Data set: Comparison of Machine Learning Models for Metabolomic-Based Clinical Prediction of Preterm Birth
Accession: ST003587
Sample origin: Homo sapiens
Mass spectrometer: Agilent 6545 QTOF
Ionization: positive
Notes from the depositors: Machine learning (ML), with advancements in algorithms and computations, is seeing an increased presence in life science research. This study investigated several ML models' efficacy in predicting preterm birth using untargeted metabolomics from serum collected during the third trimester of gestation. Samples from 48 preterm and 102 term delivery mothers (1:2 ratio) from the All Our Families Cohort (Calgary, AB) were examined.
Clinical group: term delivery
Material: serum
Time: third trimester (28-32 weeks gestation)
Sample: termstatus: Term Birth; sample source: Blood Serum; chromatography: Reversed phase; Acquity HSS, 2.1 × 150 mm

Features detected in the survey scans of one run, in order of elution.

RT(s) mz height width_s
209 462.219 7.7e2 8
209 531.277 6.7e2 10
209 596.313 5.7e2 4
209 301.125 3.5e3 4
209 515.283 2.8e3 3
209 617.314 1.8e3 12
209 217.068 5.6e2 5
209 624.371 5.5e2 9
210 373.191 1.2e3 16
210 297.092 9.7e2 6
210 576.312 6.1e2 6
210 136.073 3.4e3 4
210 464.235 2.4e3 3
210 200.091 1.3e3 5
210 299.113 9.1e2 5
210 237.109 5.9e2 6
211 289.125 2.1e3 4
211 269.099 1.2e3 13
211 554.292 5.5e2 5
211 185.114 2.7e3 4
211 172.052 1.5e3 3
211 197.128 1.4e3 6
211 174.051 7.8e2 3
211 339.067 6.2e2 3
211 281.112 9.0e2 4
211 289.089 6.1e2 4
212 236.128 3.5e3 3
212 237.159 2.0e3 3
212 233.063 1.5e3 3
212 284.160 7.5e2 3
212 240.122 6.7e2 5
212 177.051 6.4e2 6
212 397.305 3.7e3 3
212 193.083 3.4e3 4
212 258.187 1.3e3 3
212 173.108 1.3e3 3
212 102.092 1.3e3 4
212 115.075 8.8e2 5
212 167.031 5.8e2 6
213 167.068 1.8e3 5
